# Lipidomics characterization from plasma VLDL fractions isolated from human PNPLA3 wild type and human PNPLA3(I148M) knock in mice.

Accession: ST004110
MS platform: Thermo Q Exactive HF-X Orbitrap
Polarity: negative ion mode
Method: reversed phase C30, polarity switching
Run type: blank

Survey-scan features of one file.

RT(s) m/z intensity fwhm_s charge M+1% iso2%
373 250.9811 2.4e5 6 - - -
373 232.9320 1.1e5 21 - - -
374 233.1544 9.1e4 14 - - -
376 556.8718 9.2e4 49 - - -
380 209.9266 1.5e5 12 - - -
380 222.8782 1.3e5 9 - - -
381 249.0100 1.5e5 11 - - -
382 348.8825 9.7e4 6 - - -
384 229.0375 9.2e4 4 - - -
387 401.0882 2.2e5 7 - - -
387 1634.9519 8.6e4 5 - - -
388 561.8785 1.0e5 37 - - -
388 348.8576 8.8e4 25 - - -
389 572.8216 9.8e4 7 - - -
389 600.9191 9.3e4 29 - - -
390 1333.9672 1.1e5 22 - - -
391 249.2133 2.3e5 18 - - -
391 1166.9927 8.6e4 50 - - -
392 224.8562 1.9e5 43 - - -
393 229.0503 1.2e5 9 - - -
394 1933.9269 8.7e4 15 - - -
395 249.9639 9.4e4 7 - - -
395 744.9553 9.3e4 22 - - -
396 248.7756 1.2e5 9 - - -
396 249.1746 1.2e5 15 - - -
396 690.7840 9.5e4 19 - - -
397 249.2188 1.6e5 7 - - -
397 632.8831 1.2e5 17 - - -
397 209.0454 1.4e5 7 - - -
397 556.8712 1.4e5 12 - - -
397 490.8589 1.0e5 22 - - -
397 844.9492 9.0e4 17 - - -
398 550.8804 2.3e5 27 - - -
398 794.9520 2.2e5 14 - - -
398 688.7872 1.2e5 27 - - -
398 331.9732 1.1e5 19 - - -
399 638.8134 1.7e5 74 - - -
399 514.9216 1.5e5 18 - - -
400 248.9370 2.1e5 20 - - -
400 354.3020 1.6e5 5 - - -
400 838.9487 1.3e5 123 - - -
400 494.8530 1.1e5 23 - - -
400 554.9394 1.1e5 95 - - -
400 426.8865 9.4e4 16 - - -
401 644.8047 1.1e5 102 - - -
401 249.9638 8.4e4 6 - - -
402 249.0514 2.7e5 5 - - -
402 239.1294 9.1e4 29 - - -
403 1065.9945 1.1e5 43 - - -
403 346.8602 9.8e4 14 - - -
403 224.9986 8.2e4 19 - - -
404 466.9449 1.3e5 76 - - -
404 204.9564 9.3e4 11 - - -
404 571.8936 8.7e4 21 - - -
404 508.8930 1.2e5 34 - - -
404 506.8724 1.2e5 41 - - -
405 256.9554 1.1e5 7 - - -
406 590.8981 1.7e5 76 - - -
406 1767.9549 1.4e5 8 - - -
406 621.8683 1.2e5 76 - - -
406 470.9135 1.2e5 57 - - -
406 1834.9449 1.1e5 6 - - -
407 224.8540 1.6e5 47 - - -
408 588.8356 1.5e5 47 - - -
408 584.8415 1.1e5 32 - - -
408 472.9118 9.5e4 18 - - -
409 335.0516 9.4e4 19 - - -
409 692.7812 9.2e4 13 - - -
409 508.8691 9.1e4 28 - - -
410 522.9106 1.2e5 29 - - -
410 548.8831 1.1e5 37 - - -
410 248.8268 1.0e5 6 - - -
411 536.9295 2.6e5 62 - - -
412 652.8291 2.4e5 83 - - -
412 610.8433 2.0e5 59 - - -
412 658.8206 1.8e5 69 - - -
412 586.8384 1.6e5 30 - - -
412 212.9648 1.1e5 243 - - -
412 1434.9677 8.4e4 13 - - -
413 552.9428 2.0e5 69 - - -
413 607.8526 1.4e5 8 - - -
413 585.9099 1.3e5 23 - - -
413 250.1596 1.1e5 75 - - -
413 347.8759 1.0e5 15 - - -
413 313.0723 1.0e5 12 - - -
414 468.9421 2.8e5 79 - - -
414 249.9639 1.4e5 13 - - -
414 248.8307 1.3e5 19 - - -
414 542.8539 1.0e5 101 - - -
414 249.4391 9.1e4 37 - - -
415 472.9362 1.5e5 65 - - -
415 492.8564 1.1e5 51 - - -
416 1367.9817 1.0e5 30 - - -
416 348.8573 9.5e4 12 - - -
417 470.9392 2.5e5 70 - - -
417 536.8644 1.9e5 53 - - -
417 623.8655 1.0e5 40 - - -
417 626.8562 9.3e4 24 - - -
418 600.9196 1.4e5 54 - - -
419 540.8582 1.9e5 79 - - -
419 602.8543 1.6e5 61 - - -
419 540.8342 9.4e4 22 - - -
420 568.8930 2.4e5 74 - - -
420 249.9637 1.3e5 6 - - -
420 794.6341 1.3e5 44 - - -
420 598.9229 1.1e5 50 - - -
420 226.9654 9.8e4 21 - - -
421 534.8672 9.8e4 37 - - -
422 624.8592 2.6e5 41 - - -
422 540.9241 1.4e5 61 - - -
422 401.0881 1.9e5 10 - - -
422 313.0722 1.3e5 4 - - -
422 666.8451 1.1e5 38 - - -
423 248.9372 2.1e5 15 - - -
423 616.8708 1.7e5 66 - - -
423 585.9099 1.1e5 34 - - -
423 686.7903 1.0e5 18 - - -
424 554.8742 2.6e5 69 - - -
424 538.9268 2.4e5 62 - - -
424 249.9637 1.6e5 5 - - -
424 490.8590 1.2e5 53 - - -
424 272.0509 9.1e4 21 - - -
425 668.8423 1.3e5 65 - - -
425 396.8918 9.3e4 15 - - -
425 548.9486 9.2e4 58 - - -
426 506.8971 2.9e5 65 - - -
426 538.8612 2.3e5 126 - - -
426 640.8105 2.1e5 62 - - -
426 690.7846 1.2e5 67 - - -
427 642.8078 1.9e5 69 - - -
427 636.8782 1.3e5 73 - - -
428 1634.9521 1.6e5 22 - - -
428 619.8706 9.7e4 19 - - -
428 233.1543 8.9e4 13 - - -
429 225.8970 1.4e5 5 - - -
429 229.0506 9.2e4 21 - - -
429 346.8600 8.8e4 15 - - -
430 249.9638 1.1e5 9 - - -
431 550.9455 2.1e5 63 - - -
431 727.6498 1.4e5 69 - - -
431 456.8981 1.4e5 47 - - -
431 208.0725 1.0e5 29 - - -
431 594.9640 8.7e4 26 - - -
433 1305.9551 2.8e5 9 - - -
433 1205.9614 2.6e5 3 - - -
433 1405.9508 2.5e5 7 - - -
433 335.9931 2.0e5 15 - - -
433 352.8540 1.9e5 5 - - -
433 250.9806 1.7e5 15 - - -
433 299.9193 1.6e5 7 - - -
433 1105.9677 1.2e5 9 - - -
433 362.8761 1.2e5 22 - - -
433 348.8605 1.2e5 3 - - -
433 222.8783 1.1e5 54 - - -
433 216.8795 1.1e5 10 - - -
433 460.8921 1.1e5 63 - - -
433 304.9144 9.5e4 8 - - -
433 748.6214 9.3e4 39 - - -
434 815.6061 1.4e5 43 - - -
434 371.8763 1.2e5 28 - - -
434 584.8412 1.0e5 41 - - -
435 249.0098 1.8e5 6 - - -
435 248.8270 1.2e5 33 - - -
435 472.9115 1.0e5 45 - - -
435 201.0988 9.5e4 22 - - -
435 249.0151 8.5e4 7 - - -
435 426.8865 8.5e4 13 - - -
436 212.9107 2.8e5 7 - - -
436 534.9317 1.5e5 85 1 36 -
437 248.8303 1.2e5 15 - - -
437 249.9638 8.9e4 5 - - -
438 500.9067 1.3e5 72 - - -
438 737.5829 1.3e5 30 - - -
438 247.7954 1.0e5 115 - - -
439 743.5962 1.8e5 46 - - -
439 486.9524 1.2e5 83 - - -
439 232.9319 1.1e5 5 - - -
439 762.6025 2.2e5 26 - - -
439 249.1176 1.2e5 70 - - -
439 660.8182 1.0e5 14 - - -
440 582.9096 2.0e5 56 - - -
440 715.6150 1.1e5 9 - - -
440 314.0221 1.0e5 30 - - -
440 229.0503 1.0e5 23 - - -
440 347.8761 9.7e4 20 - - -
440 346.8599 9.5e4 18 - - -
440 607.8523 9.0e4 40 - - -
441 736.5866 1.7e5 54 - - -
441 744.5997 1.3e5 29 - - -
441 508.8685 1.1e5 33 - - -
442 576.8827 1.5e5 30 - - -
443 316.0963 1.1e5 61 - - -
444 227.9067 8.3e4 7 - - -
445 378.9326 8.6e4 27 - - -
446 249.9639 1.1e5 21 - - -
446 1834.9399 8.4e4 13 - - -
447 362.8763 9.4e4 5 - - -
447 626.8560 8.2e4 24 - - -
448 793.6306 2.1e5 32 - - -
448 248.7754 9.7e4 10 - - -
